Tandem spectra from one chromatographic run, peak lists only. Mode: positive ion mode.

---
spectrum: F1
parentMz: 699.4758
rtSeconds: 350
mass_to_charge: [117.0878,215.1446,389.2658,447.2919,679.4630,695.9761,696.4594,696.5018,696.9636,696.9935,697.4642,697.5029,697.9664,699.4757]
y: [2,1,1,2,1,1,1,2,1,2,3,3,2,100]

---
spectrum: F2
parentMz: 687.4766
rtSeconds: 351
mass_to_charge: [99.0773,115.0710,117.0886,175.1320,185.1147,186.1227,214.1366,215.1448,243.1595,244.1664,447.2917,684.4513,684.9536,685.4547]
y: [14,29,22,15,43,25,25,16,19,14,15,100,83,36]

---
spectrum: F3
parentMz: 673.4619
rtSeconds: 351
mass_to_charge: [81.0266,87.0396,108.0823,115.0716,117.0881,137.1033,157.1204,166.1259,175.1313,200.1211,204.1535,229.1405,233.1732,671.4982]
y: [49,100,39,59,74,56,42,28,60,56,43,43,47,62]

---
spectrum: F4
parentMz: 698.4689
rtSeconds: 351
mass_to_charge: [115.0728,175.1333,244.1682,261.1248,337.1085,389.2446,445.2729,695.3961,695.4607,695.5081,695.5489,695.9921,696.4095,698.4683]
y: [3,2,2,2,2,2,2,9,6,4,4,4,6,100]

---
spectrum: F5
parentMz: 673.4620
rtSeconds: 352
mass_to_charge: [81.0264,87.0391,101.0909,108.0825,115.0718,117.0878,175.1312,200.1190,203.1253,229.1413,233.1767,258.1629,417.2431,671.5056]
y: [22,100,17,19,16,38,44,68,16,32,31,25,16,46]

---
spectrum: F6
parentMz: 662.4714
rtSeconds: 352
mass_to_charge: [87.0391,108.0822,115.0722,117.0883,137.1025,157.1226,166.1257,175.1314,195.1472,203.1275,233.1729,291.2211,658.9284,659.4293]
y: [100,56,31,88,32,26,31,64,41,25,63,31,47,22]

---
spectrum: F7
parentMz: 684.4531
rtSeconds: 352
mass_to_charge: [115.0733,117.0891,175.1301,185.1144,186.1232,214.1328,297.0241,315.0351,366.1410,680.9393,681.4454,681.9741,682.4810,684.4507]
y: [5,4,4,8,6,5,9,7,3,15,11,4,7,100]

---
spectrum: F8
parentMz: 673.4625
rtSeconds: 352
mass_to_charge: [81.0264,87.0392,117.0891,175.1365,185.1139,186.1264,200.1206,203.1237,229.1399,261.1689,287.1856,316.2051,417.2470,671.4983]
y: [42,67,27,19,17,21,100,41,46,25,25,20,28,63]

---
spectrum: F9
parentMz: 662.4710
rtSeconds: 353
mass_to_charge: [87.0391,99.0775,101.0921,108.0828,115.0728,117.0878,137.1045,157.1194,166.1258,175.1324,233.1774,658.9284,659.4360,659.9339]
y: [94,34,26,46,26,83,44,28,27,100,51,42,39,28]

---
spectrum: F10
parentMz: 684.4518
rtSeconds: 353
mass_to_charge: [115.0734,229.1420,297.0263,315.0309,371.0941,427.1586,483.2243,497.3835,680.4479,680.9401,681.4414,681.9657,682.4698,684.4502]
y: [3,4,12,9,4,4,3,4,3,18,15,7,5,100]

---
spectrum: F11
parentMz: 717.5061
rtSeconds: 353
mass_to_charge: [117.0873,175.1305,186.1224,215.1437,233.1712,244.1663,273.1877,302.2056,331.2289,389.2528,447.2965,563.3802,679.4595,715.5305]
y: [75,56,89,100,40,68,36,31,33,33,44,34,42,64]

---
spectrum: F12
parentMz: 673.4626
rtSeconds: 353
mass_to_charge: [81.0265,87.0392,117.0867,200.1197,206.1392,215.1390,229.1418,233.1741,258.1635,287.1852,359.1977,417.2515,475.2885,671.5027]
y: [36,80,22,100,22,22,61,24,41,31,23,27,30,97]

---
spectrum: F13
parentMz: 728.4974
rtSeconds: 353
mass_to_charge: [175.1322,302.2080,337.1044,338.1065,724.4697,724.9691,725.4681,725.9749,726.0248,726.4732,726.5214,728.4973]
y: [2,1,33,3,6,20,10,4,4,2,3,100]

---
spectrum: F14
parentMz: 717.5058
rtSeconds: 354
mass_to_charge: [117.0878,157.1015,175.1308,186.1224,215.1442,244.1653,273.1862,302.2087,389.2530,447.2928,505.3381,563.3789,679.4592,715.5351]
y: [59,36,52,100,75,84,55,31,35,41,39,38,29,36]

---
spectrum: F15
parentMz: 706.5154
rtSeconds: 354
mass_to_charge: [99.0761,108.0820,115.0722,117.0879,137.1029,166.1257,175.1310,204.1536,233.1744,262.1956,291.2171,365.1355,702.9560,703.4573]
y: [25,63,25,99,54,37,100,59,67,29,30,35,43,28]

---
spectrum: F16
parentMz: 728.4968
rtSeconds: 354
mass_to_charge: [117.0862,175.1287,337.1053,338.1071,505.3370,724.4644,724.9696,725.4750,725.9790,726.4656,726.5180,728.4973]
y: [1,1,27,3,1,4,12,7,4,1,3,100]

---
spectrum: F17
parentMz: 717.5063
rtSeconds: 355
mass_to_charge: [117.0872,157.1022,175.1312,186.1233,215.1439,233.1737,244.1648,273.1871,302.2079,389.2536,447.2933,505.3346,563.3764,679.4572]
y: [62,41,54,100,89,34,65,62,32,45,45,33,32,32]

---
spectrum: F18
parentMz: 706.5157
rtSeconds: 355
mass_to_charge: [108.0827,115.0720,117.0871,137.1043,166.1261,175.1309,195.1464,204.1522,233.1744,262.1969,291.2162,365.1373,702.9522,703.4564]
y: [52,27,69,60,48,100,24,50,72,26,30,25,31,25]

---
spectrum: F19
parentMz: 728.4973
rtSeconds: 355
mass_to_charge: [244.1674,273.1860,302.2101,337.1028,389.2522,447.3004,505.3331,724.4667,724.9710,725.4684,725.9799,726.0174,726.5200,728.4966]
y: [2,1,1,4,1,1,1,3,10,5,2,3,3,100]

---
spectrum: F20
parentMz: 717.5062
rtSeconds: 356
mass_to_charge: [115.0714,117.0880,157.1008,175.1312,186.1225,215.1447,233.1735,244.1653,273.1856,302.2086,389.2520,447.2923,505.3358,563.3748]
y: [27,49,35,44,100,76,28,72,63,35,32,40,29,26]

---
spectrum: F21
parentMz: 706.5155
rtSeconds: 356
mass_to_charge: [108.0821,115.0719,117.0885,137.1039,157.1207,166.1260,175.1313,204.1521,233.1744,262.1956,291.2162,365.1349,702.9544,703.4578]
y: [65,31,75,64,28,48,100,54,87,34,32,22,37,22]

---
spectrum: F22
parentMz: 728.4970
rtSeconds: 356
mass_to_charge: [186.1222,215.1445,244.1644,273.1867,302.2029,505.3285,621.4200,724.4637,724.9673,725.4061,725.4672,726.0129,726.5151,728.4963]
y: [1,1,1,1,1,1,1,2,5,1,3,3,3,100]

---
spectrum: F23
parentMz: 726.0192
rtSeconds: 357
mass_to_charge: [87.0396,115.0715,117.0876,157.1187,175.1318,186.1225,243.1547,244.1630,331.2240,447.2953,723.3989,724.3840,724.4675,726.0203]
y: [18,17,53,22,27,17,12,19,17,13,16,17,100,42]

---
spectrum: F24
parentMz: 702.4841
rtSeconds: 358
mass_to_charge: [87.0401,99.0741,108.0822,115.0719,117.0873,137.1038,166.1258,175.1317,200.1204,204.1519,229.1409,233.1743,291.2163,365.1376]
y: [53,27,78,52,84,47,43,100,36,39,33,73,32,29]

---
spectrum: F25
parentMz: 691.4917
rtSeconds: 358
mass_to_charge: [87.0391,99.0771,108.0817,115.0713,117.0869,137.1034,157.1201,166.1248,175.1318,233.1746,291.2135,349.2634,688.4249,689.4621]
y: [100,32,37,34,81,41,40,50,76,79,33,36,24,42]

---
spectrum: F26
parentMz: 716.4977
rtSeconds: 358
mass_to_charge: [115.0713,117.0869,157.1011,175.1314,185.1153,186.1220,214.1359,215.1439,244.1641,273.1874,389.2499,713.4741,713.9749,714.4757]
y: [20,30,18,24,26,41,29,26,29,23,18,100,95,42]

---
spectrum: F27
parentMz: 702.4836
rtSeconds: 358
mass_to_charge: [87.0396,99.0759,101.0931,108.0823,115.0713,117.0874,137.1025,175.1308,200.1213,204.1528,229.1426,233.1724,262.1942,365.1353]
y: [66,39,38,55,57,100,46,92,63,51,61,68,34,33]

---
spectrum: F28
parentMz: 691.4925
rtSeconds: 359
mass_to_charge: [87.0399,99.0779,108.0827,115.0721,117.0873,137.1032,157.1190,159.1354,166.1272,175.1308,203.1277,204.1523,233.1734,367.2627]
y: [100,27,46,39,96,37,33,26,26,94,31,30,71,26]

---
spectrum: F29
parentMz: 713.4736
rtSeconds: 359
mass_to_charge: [99.0766,115.0720,117.0890,157.1024,175.1311,185.1137,186.1224,214.1354,215.1432,233.1737,244.1658,711.5013,711.5330,713.4730]
y: [9,9,13,8,8,14,11,10,11,8,8,8,8,100]

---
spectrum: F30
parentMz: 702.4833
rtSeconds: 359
mass_to_charge: [87.0402,108.0818,115.0727,117.0888,157.1204,166.1255,175.1318,200.1209,203.1246,229.1438,233.1756,258.1640,287.1863,291.2188]
y: [100,31,49,77,28,28,61,86,37,49,59,42,32,29]

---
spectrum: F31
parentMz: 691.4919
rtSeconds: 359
mass_to_charge: [87.0394,101.0917,108.0826,115.0721,117.0874,137.1037,157.1220,166.1251,175.1318,195.1465,204.1504,233.1737,291.2192,349.2589]
y: [96,29,48,25,72,44,15,41,100,27,29,63,25,15]

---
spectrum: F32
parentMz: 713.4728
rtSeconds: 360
mass_to_charge: [99.0783,115.0720,117.0879,185.1139,186.1225,233.1718,243.1594,244.1669,273.1892,563.3787,621.4232,711.5074,711.5410,713.4723]
y: [5,9,6,5,10,4,6,6,5,5,4,7,9,100]

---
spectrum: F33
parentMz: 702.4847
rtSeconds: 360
mass_to_charge: [81.0267,87.0388,117.0884,157.1207,175.1315,200.1199,203.1258,229.1420,233.1723,258.1664,287.1865,341.1918,365.1349,417.2426]
y: [37,69,32,28,30,100,33,40,21,43,25,31,39,23]

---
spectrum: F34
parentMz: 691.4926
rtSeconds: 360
mass_to_charge: [87.0400,99.0780,108.0819,115.0723,117.0884,137.1040,157.1207,166.1260,175.1304,204.1544,233.1750,262.1926,291.2172,689.5204]
y: [100,33,36,28,81,40,17,35,82,35,61,20,18,19]

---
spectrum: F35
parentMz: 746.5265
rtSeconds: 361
mass_to_charge: [99.0774,117.0877,157.0994,175.1289,186.1231,215.1433,244.1660,273.1882,302.2102,389.2501,447.2953,505.3313,621.4213,744.8522]
y: [31,65,29,45,100,69,51,40,40,42,39,49,42,35]

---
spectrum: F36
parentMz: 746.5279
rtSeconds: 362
mass_to_charge: [99.0760,117.0870,157.1017,175.1301,186.1226,215.1446,244.1649,273.1855,302.2082,331.2279,389.2518,447.2928,505.3345,621.4213]
y: [31,62,30,54,98,80,100,67,41,36,50,38,31,38]

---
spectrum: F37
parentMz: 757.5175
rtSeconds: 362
mass_to_charge: [99.0769,175.1298,233.1767,331.2167,389.2562,445.2335,447.2921,505.3365,679.4713,754.5019,754.5573,755.0363,755.5369,757.5181]
y: [1,1,1,1,1,2,2,1,1,1,2,2,4,100]

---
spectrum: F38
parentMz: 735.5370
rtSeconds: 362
mass_to_charge: [87.0398,101.0917,108.0820,115.0714,117.0875,137.1053,157.1198,166.1257,175.1311,195.1488,204.1518,233.1741,262.1959,291.2169]
y: [22,21,62,27,89,45,37,27,100,20,31,76,33,38]

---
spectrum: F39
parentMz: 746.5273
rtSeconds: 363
mass_to_charge: [117.0882,175.1308,186.1223,215.1447,233.1731,244.1649,273.1863,302.2080,331.2248,389.2516,447.2934,505.3354,563.3781,621.4166]
y: [67,51,100,86,30,85,58,40,26,36,43,28,26,28]

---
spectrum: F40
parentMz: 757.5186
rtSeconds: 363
mass_to_charge: [117.0877,157.0976,186.1239,273.1876,302.2107,331.2285,389.2697,447.2897,505.3416,747.0252,754.5330,755.0328,755.5439,757.5186]
y: [1,1,1,1,1,1,1,1,1,1,1,2,4,100]

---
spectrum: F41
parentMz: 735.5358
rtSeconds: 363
mass_to_charge: [99.0762,101.0918,108.0817,115.0716,117.0878,137.1043,157.1210,166.1257,175.1312,195.1469,204.1523,233.1745,262.1953,291.2146]
y: [21,21,42,34,76,48,30,38,100,25,38,87,41,31]

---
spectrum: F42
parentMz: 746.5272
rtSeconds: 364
mass_to_charge: [117.0879,157.1022,175.1313,186.1229,215.1439,233.1740,244.1653,273.1870,302.2076,389.2510,447.2944,505.3364,563.3764,621.4165]
y: [62,31,44,100,85,31,81,67,46,39,44,33,35,32]

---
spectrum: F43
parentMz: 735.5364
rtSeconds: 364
mass_to_charge: [87.0392,99.0763,108.0822,115.0712,117.0874,137.1039,157.1206,166.1257,175.1308,195.1459,204.1531,233.1744,262.1957,291.2166]
y: [17,25,44,32,78,57,24,45,100,21,55,88,38,33]

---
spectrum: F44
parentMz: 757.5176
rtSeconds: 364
mass_to_charge: [117.0882,175.1301,186.1208,273.1841,302.2061,389.2523,447.2921,563.3779,621.4255,746.5275,753.5336,755.0449,755.5422,757.5179]
y: [1,1,1,1,1,1,1,1,1,1,1,2,3,100]

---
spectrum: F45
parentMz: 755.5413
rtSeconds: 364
mass_to_charge: [186.1225,215.1404,233.1728,244.1646,389.2484,447.2944,505.3342,621.4122,679.4569,747.0270,752.5251,753.4909,753.5405,755.5344]
y: [37,37,34,49,45,40,34,31,33,31,47,38,50,100]

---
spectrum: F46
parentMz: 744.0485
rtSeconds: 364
mass_to_charge: [117.0873,157.1017,175.1317,186.1223,215.1439,244.1652,273.1863,302.2068,389.2524,447.2932,505.3341,563.3761,621.4177,679.4606]
y: [59,40,62,100,83,79,74,45,64,63,51,60,50,43]

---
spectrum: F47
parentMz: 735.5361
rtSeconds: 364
mass_to_charge: [99.0765,101.0921,108.0822,115.0715,117.0874,137.1043,157.1211,166.1267,175.1311,195.1470,204.1528,233.1748,262.1952,291.2174]
y: [25,18,56,35,78,63,23,44,95,24,54,100,49,45]

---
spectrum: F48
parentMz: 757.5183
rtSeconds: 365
mass_to_charge: [117.0880,175.1309,186.1223,215.1419,244.1667,273.1851,302.2044,331.2249,389.2464,447.2947,505.3388,755.0348,755.5408,757.5181]
y: [1,1,1,1,1,1,1,1,1,1,1,3,2,100]

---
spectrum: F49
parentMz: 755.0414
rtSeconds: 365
mass_to_charge: [117.0875,175.1325,186.1220,215.1482,244.1650,273.1875,302.2067,389.2574,447.2902,621.4155,737.4995,751.5244,752.5275,755.0410]
y: [41,34,26,25,21,39,33,23,51,25,24,56,26,100]

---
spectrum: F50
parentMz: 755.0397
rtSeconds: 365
mass_to_charge: [115.0709,117.0885,157.1012,157.1196,175.1315,186.1232,447.2964,505.3358,621.4142,679.4638,747.0425,751.5155,752.5195,755.0447]
y: [26,38,43,24,26,35,26,24,29,23,23,78,47,100]

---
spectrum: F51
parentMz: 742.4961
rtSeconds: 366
mass_to_charge: [117.0877,157.1005,175.1317,186.1232,215.1440,233.1740,244.1663,273.1874,389.2501,447.2938,505.3347,563.3754,621.4214,742.4961]
y: [44,30,55,71,62,31,84,47,47,66,44,39,46,100]

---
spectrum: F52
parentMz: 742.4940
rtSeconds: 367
mass_to_charge: [115.0725,117.0877,175.1317,186.1222,215.1443,233.1747,244.1653,273.1883,389.2535,447.2917,505.3358,563.3758,621.4205,742.4943]
y: [17,23,35,43,32,23,31,17,23,25,21,19,21,100]

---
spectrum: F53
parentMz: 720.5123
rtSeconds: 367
mass_to_charge: [87.0402,99.0765,101.0946,108.0826,115.0719,117.0880,137.1051,157.1196,166.1258,175.1312,176.1348,204.1524,233.1734,717.4990]
y: [64,39,19,67,42,100,71,22,52,90,21,31,66,19]

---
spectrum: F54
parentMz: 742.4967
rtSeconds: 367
mass_to_charge: [115.0719,117.0880,175.1295,186.1221,215.1440,233.1767,244.1655,273.1854,389.2508,447.2943,505.3358,621.4189,740.5716,742.4956]
y: [6,9,9,10,12,6,11,11,9,8,6,7,6,100]

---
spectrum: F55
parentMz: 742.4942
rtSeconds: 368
mass_to_charge: [117.0879,175.1309,186.1218,214.1358,215.1444,233.1752,244.1658,389.2518,505.3331,679.4586,737.5005,739.5727,740.5119,742.4957]
y: [6,5,6,5,10,5,7,5,6,6,7,8,6,100]

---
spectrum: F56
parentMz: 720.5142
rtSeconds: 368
mass_to_charge: [87.0401,99.0759,108.0832,115.0724,117.0889,137.1043,157.1198,166.1238,175.1314,195.1466,204.1539,233.1733,291.2198,717.4938]
y: [71,41,38,38,100,29,30,27,90,24,29,57,40,28]

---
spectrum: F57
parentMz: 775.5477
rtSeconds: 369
mass_to_charge: [99.0773,117.0885,175.1299,186.1229,215.1440,233.1736,244.1637,273.1878,302.2083,447.2978,505.3318,563.3715,773.5654,775.5491]
y: [39,71,70,100,70,62,71,36,45,41,32,35,49,39]

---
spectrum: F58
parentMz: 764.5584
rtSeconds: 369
mass_to_charge: [87.0399,108.0822,115.0739,117.0880,137.1053,166.1259,175.1313,195.1494,204.1531,233.1749,262.1974,291.2142,349.2567,425.3091]
y: [31,21,32,100,36,25,90,20,32,94,33,22,26,21]

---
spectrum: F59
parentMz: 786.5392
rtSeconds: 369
mass_to_charge: [157.1217,255.2340,337.1076,365.1316,445.2345,471.3050,782.5635,783.5296,783.5884,783.8760,784.2045,784.5511,784.5947,786.5389]
y: [2,2,3,2,3,2,2,8,11,5,3,10,7,100]

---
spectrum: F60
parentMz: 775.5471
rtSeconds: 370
mass_to_charge: [99.0772,115.0716,117.0872,157.0997,175.1312,186.1222,215.1430,244.1644,273.1858,302.2071,331.2237,389.2562,447.2940,621.4138]
y: [27,29,70,44,62,100,69,52,63,50,31,27,37,30]

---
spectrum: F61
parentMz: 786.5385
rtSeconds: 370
mass_to_charge: [273.1859,302.2060,337.1062,360.2492,365.1363,445.2317,782.5812,783.5491,783.5952,783.8793,784.0583,784.2101,784.5610,786.5414]
y: [2,2,1,1,4,2,1,4,8,2,4,2,8,100]

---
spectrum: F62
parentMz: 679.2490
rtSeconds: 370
mass_to_charge: [337.1049,338.1090,365.1358,366.1395,367.1444,677.4914]
y: [55,24,100,29,5,23]

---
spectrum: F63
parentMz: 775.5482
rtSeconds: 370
mass_to_charge: [115.0724,117.0873,175.1306,186.1228,215.1445,233.1737,244.1643,273.1871,302.2072,331.2267,389.2546,447.2940,563.3772,679.4578]
y: [37,79,82,100,85,43,96,88,66,45,45,66,45,40]

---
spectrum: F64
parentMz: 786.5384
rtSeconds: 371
mass_to_charge: [157.1184,175.1319,186.1211,215.1449,365.1330,783.5322,783.5917,783.8799,784.0619,784.1931,784.5778,784.8833,785.0182,786.5388]
y: [1,1,2,1,1,2,5,2,3,1,3,1,1,100]

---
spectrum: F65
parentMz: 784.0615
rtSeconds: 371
mass_to_charge: [117.0855,175.1342,186.1218,233.1746,273.1864,360.2549,365.1391,389.2496,505.3346,563.3814,679.4603,775.5526,781.5750,784.0662]
y: [25,29,22,24,25,20,33,19,35,22,27,18,44,100]

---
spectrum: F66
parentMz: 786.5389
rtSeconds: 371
mass_to_charge: [175.1309,186.1216,215.1464,233.1756,302.2070,365.1400,563.3771,621.4205,783.5397,783.5909,783.8646,784.0636,784.5698,786.5394]
y: [1,1,1,1,1,1,1,1,2,2,1,2,3,100]

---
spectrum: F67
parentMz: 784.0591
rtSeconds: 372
mass_to_charge: [117.0874,175.1318,233.1702,244.1659,273.1854,337.1055,365.1340,389.2528,447.2945,505.3362,621.4135,679.4570,737.5064,784.0646]
y: [36,40,25,28,35,28,37,36,26,35,38,40,27,100]

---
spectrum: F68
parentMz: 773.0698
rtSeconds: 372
mass_to_charge: [117.0878,175.1316,186.1229,215.1443,233.1752,244.1650,273.1866,302.2083,389.2523,447.2944,505.3337,563.3767,621.4192,679.4604]
y: [65,56,100,85,39,79,89,51,49,70,51,63,56,48]

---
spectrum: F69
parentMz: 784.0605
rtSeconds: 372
mass_to_charge: [117.0875,157.1031,175.1293,186.1221,215.1450,233.1752,302.2060,389.2571,447.2944,505.3285,563.3773,679.4548,781.6072,784.0612]
y: [28,24,17,23,17,19,26,26,24,22,29,21,22,100]

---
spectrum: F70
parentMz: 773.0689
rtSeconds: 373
mass_to_charge: [117.0874,175.1311,186.1228,215.1438,244.1654,273.1864,302.2086,389.2515,447.2941,505.3363,563.3793,621.4166,679.4584,771.5163]
y: [45,49,100,73,68,87,51,41,46,38,42,35,34,45]

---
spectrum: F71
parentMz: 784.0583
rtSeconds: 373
mass_to_charge: [117.0871,157.1015,175.1282,215.1443,244.1649,273.1885,331.2287,389.2535,447.2935,505.3339,563.3741,621.4258,679.4520,784.0582]
y: [18,17,21,25,24,32,26,22,22,20,28,17,26,100]

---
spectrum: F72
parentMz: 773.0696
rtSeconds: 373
mass_to_charge: [117.0878,175.1314,186.1228,215.1436,244.1650,273.1871,302.2082,389.2524,447.2950,505.3361,563.3759,621.4170,679.4601,771.5165]
y: [60,51,100,75,75,76,46,50,55,51,48,44,45,84]

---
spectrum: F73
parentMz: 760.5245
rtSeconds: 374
mass_to_charge: [87.0394,99.0765,101.0922,108.0824,115.0711,117.0874,137.1040,157.1206,166.1251,175.1308,204.1523,233.1735,262.1941,291.2162]
y: [27,23,25,67,36,84,56,24,44,100,46,73,45,50]

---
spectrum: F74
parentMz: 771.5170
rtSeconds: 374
mass_to_charge: [117.0875,175.1313,186.1225,215.1448,244.1643,273.1870,302.2081,389.2514,447.2964,505.3348,563.3772,621.4181,679.4622,771.5154]
y: [46,35,63,63,62,42,32,27,31,35,30,35,28,100]

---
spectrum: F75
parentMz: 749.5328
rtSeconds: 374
mass_to_charge: [87.0400,108.0828,115.0723,117.0872,137.1012,157.1188,166.1244,175.1328,233.1743,291.2056,349.2575,425.3073,746.1790,749.5228]
y: [90,45,42,77,21,22,52,100,85,19,23,20,21,44]

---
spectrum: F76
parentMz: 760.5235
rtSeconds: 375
mass_to_charge: [87.0390,99.0759,108.0826,115.0718,117.0876,137.1041,157.1202,166.1257,175.1311,195.1474,204.1524,233.1740,262.1940,291.2165]
y: [25,32,46,29,71,49,29,43,100,25,49,87,32,47]

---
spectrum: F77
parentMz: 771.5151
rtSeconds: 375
mass_to_charge: [117.0873,175.1320,186.1222,215.1445,244.1663,273.1867,302.2080,389.2520,447.2904,505.3351,563.3773,621.4174,679.4626,771.5139]
y: [27,30,36,39,20,33,20,22,25,23,20,17,19,100]

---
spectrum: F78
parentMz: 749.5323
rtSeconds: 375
mass_to_charge: [87.0401,99.0763,108.0840,115.0709,117.0890,137.1030,157.1179,166.1253,175.1321,195.1463,204.1526,233.1734,291.2184,745.8446]
y: [57,32,37,50,75,50,19,47,100,28,19,38,31,22]

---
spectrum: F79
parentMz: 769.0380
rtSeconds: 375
mass_to_charge: [87.0387,99.0770,108.0818,115.0724,117.0876,137.1044,157.1211,166.1258,175.1311,204.1524,233.1752,234.1781,291.2157,291.7189]
y: [23,23,67,40,88,58,41,61,100,40,79,22,31,20]

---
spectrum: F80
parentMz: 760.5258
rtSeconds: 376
mass_to_charge: [99.0763,101.0928,108.0819,115.0726,117.0876,137.1043,166.1265,175.1312,200.1200,204.1520,229.1420,233.1743,262.1954,291.2155]
y: [26,28,43,29,57,52,34,100,30,49,25,96,45,32]

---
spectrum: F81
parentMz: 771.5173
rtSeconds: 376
mass_to_charge: [117.0882,175.1309,186.1229,215.1449,244.1633,273.1868,389.2510,447.2934,505.3381,563.3784,621.4184,679.4615,737.5026,771.5157]
y: [17,15,22,13,19,14,14,16,20,17,14,19,12,100]

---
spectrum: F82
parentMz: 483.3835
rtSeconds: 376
mass_to_charge: [163.0726,177.1746,184.1321,189.1636,191.1715,199.0619,278.1795,285.2255,345.0007,445.4219,481.2573,481.3076,481.3801,483.3851]
y: [3,3,3,4,3,3,3,4,3,4,3,3,10,100]

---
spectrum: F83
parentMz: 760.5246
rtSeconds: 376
mass_to_charge: [87.0402,101.0930,108.0827,115.0718,117.0871,137.1041,166.1262,175.1320,200.1216,204.1526,229.1437,233.1742,258.1622,262.1945]
y: [45,33,37,37,86,37,46,100,27,50,25,85,25,26]

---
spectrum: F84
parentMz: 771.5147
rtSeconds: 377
mass_to_charge: [117.0889,175.1317,186.1245,215.1432,233.1750,244.1679,273.1873,302.2086,389.2506,447.2911,505.3332,563.3761,621.4173,771.5154]
y: [14,9,20,12,11,14,12,9,11,10,9,11,11,100]

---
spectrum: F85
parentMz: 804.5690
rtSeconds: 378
mass_to_charge: [99.0759,117.0874,175.1320,186.1236,206.1375,215.1433,233.1740,244.1651,273.1866,291.2184,302.2072,389.2534,563.3770,679.4672]
y: [51,67,75,89,40,100,60,92,94,40,60,57,40,37]

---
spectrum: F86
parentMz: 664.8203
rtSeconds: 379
mass_to_charge: [89.0551,99.0782,108.0828,115.0701,117.0859,137.1038,157.1181,175.1319,233.1777,365.1363,495.2690,551.3274,607.3950,608.4058]
y: [17,42,55,27,100,35,26,81,52,24,59,43,48,22]

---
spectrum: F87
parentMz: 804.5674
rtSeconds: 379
mass_to_charge: [117.0876,157.1199,175.1292,186.1228,215.1429,233.1743,244.1656,273.1845,302.2079,360.2519,389.2583,447.2946,563.3779,679.4581]
y: [62,47,55,94,82,50,100,79,67,56,47,46,57,49]

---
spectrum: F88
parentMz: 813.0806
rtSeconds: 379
mass_to_charge: [115.0709,117.0862,175.1267,186.1216,233.1768,302.2054,371.2432,505.3325,621.4078,652.5897,679.4574,809.6069,810.5988,813.0804]
y: [23,30,31,27,29,30,21,43,25,37,23,31,22,100]

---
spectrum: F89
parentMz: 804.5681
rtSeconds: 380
mass_to_charge: [117.0877,175.1316,186.1226,215.1442,233.1735,244.1654,273.1864,302.2087,389.2529,447.2956,505.3366,563.3752,621.4180,679.4653]
y: [62,48,96,91,44,69,100,65,38,33,38,41,45,34]

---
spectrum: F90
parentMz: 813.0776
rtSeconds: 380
mass_to_charge: [175.1365,233.1743,244.1664,273.1810,281.2496,389.2523,447.3005,505.3326,563.3730,621.4174,652.5766,679.4600,809.6170,813.0716]
y: [30,29,41,39,43,56,35,31,35,36,36,37,34,100]

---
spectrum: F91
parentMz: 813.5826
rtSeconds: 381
mass_to_charge: [175.1306,186.1225,215.1423,244.1659,273.1901,389.2558,447.2984,505.3380,621.4185,679.4644,737.4992,795.5372,812.0720,813.5742]
y: [29,31,28,37,30,42,43,44,34,47,32,50,32,100]

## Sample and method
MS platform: maXis
Study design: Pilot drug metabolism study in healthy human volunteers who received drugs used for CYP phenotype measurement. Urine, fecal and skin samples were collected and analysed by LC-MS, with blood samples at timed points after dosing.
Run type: blank
Project: DrugMetabolism
